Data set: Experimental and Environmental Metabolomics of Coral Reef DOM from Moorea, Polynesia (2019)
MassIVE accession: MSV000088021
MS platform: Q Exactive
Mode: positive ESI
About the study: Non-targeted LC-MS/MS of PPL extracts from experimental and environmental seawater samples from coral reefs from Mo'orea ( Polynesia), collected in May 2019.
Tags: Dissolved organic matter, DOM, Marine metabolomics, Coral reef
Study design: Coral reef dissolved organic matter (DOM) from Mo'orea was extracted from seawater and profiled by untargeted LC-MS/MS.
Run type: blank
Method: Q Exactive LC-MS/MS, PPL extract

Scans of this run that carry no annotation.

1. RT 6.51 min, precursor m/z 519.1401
peak_list = [(91.0576,18.7),(91.8881,5.9),(149.0452,20.4),(167.0554,36.6),(199.1683,4.2),(223.0631,4.3),(225.0436,4.2),(239.0954,10.0),(281.0519,12.4),(283.0313,8.5),(299.0621,100.0),(344.9771,25.6),(359.0285,9.4),(415.0373,9.8)]

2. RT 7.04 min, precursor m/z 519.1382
peak_list = [(91.0575,17.9),(149.0453,22.3),(167.0557,33.5),(221.0851,3.1),(223.0633,3.3),(225.0432,7.0),(239.0958,5.2),(281.0518,10.2),(283.0309,11.3),(299.0272,3.7),(299.0620,100.0),(344.9774,19.5),(359.0297,7.8),(415.0363,13.0)]

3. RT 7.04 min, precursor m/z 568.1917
peak_list = [(91.0574,38.5),(149.0450,9.7),(167.0555,18.9),(223.0638,29.2),(225.0430,17.3),(237.0795,80.3),(281.0513,11.0),(285.0099,32.9),(299.0619,100.0),(344.9769,10.4),(355.0702,68.1),(359.0286,13.6),(371.1016,22.1),(415.0371,11.5)]

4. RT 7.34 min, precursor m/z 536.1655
peak_list = [(91.0574,13.6),(149.0450,19.0),(167.0556,28.0),(221.0845,2.7),(223.0634,4.5),(225.0430,5.3),(239.0955,6.7),(281.0508,14.6),(283.0302,6.0),(299.0620,100.0),(344.9769,16.8),(359.0290,8.5),(415.0365,12.1),(503.1074,4.8)]

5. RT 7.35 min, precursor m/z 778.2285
peak_list = [(91.0574,71.3),(167.0555,18.2),(168.1384,25.7),(186.1490,51.2),(187.1517,15.5),(223.0638,31.1),(225.0423,29.2),(285.0100,63.6),(299.0620,68.9),(355.0701,100.0),(359.0285,64.2),(371.1016,29.0),(373.0801,13.0),(429.0889,20.6)]

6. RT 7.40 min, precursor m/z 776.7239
peak_list = [(81.0702,2.4),(168.1385,49.6),(186.1490,100.0),(432.3843,11.7),(450.3957,8.0)]

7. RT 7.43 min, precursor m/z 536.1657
peak_list = [(91.0574,13.2),(149.0450,16.0),(167.0555,26.2),(221.0849,3.1),(223.0637,4.4),(225.0430,4.0),(239.0950,7.8),(281.0510,11.9),(283.0306,6.1),(299.0620,100.0),(344.9766,15.7),(359.0289,8.6),(415.0370,14.2),(503.1077,4.8)]

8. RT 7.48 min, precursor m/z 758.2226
peak_list = [(91.0574,36.6),(149.0451,20.3),(167.0555,35.2),(221.0841,9.8),(225.0430,17.5),(239.0952,26.0),(281.0510,12.1),(285.0096,9.1),(299.0618,100.0),(344.9767,18.0),(355.0701,14.5),(359.0288,43.4),(415.0371,15.6),(429.0891,13.3)]

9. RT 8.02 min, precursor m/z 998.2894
peak_list = [(91.0574,75.4),(149.0449,14.0),(167.0557,24.5),(223.0641,17.1),(225.0431,22.2),(239.0950,10.9),(268.9784,15.5),(285.0101,61.7),(299.0619,73.0),(355.0703,100.0),(359.0288,72.7),(371.1015,26.1),(373.0812,11.4),(429.0887,30.2)]
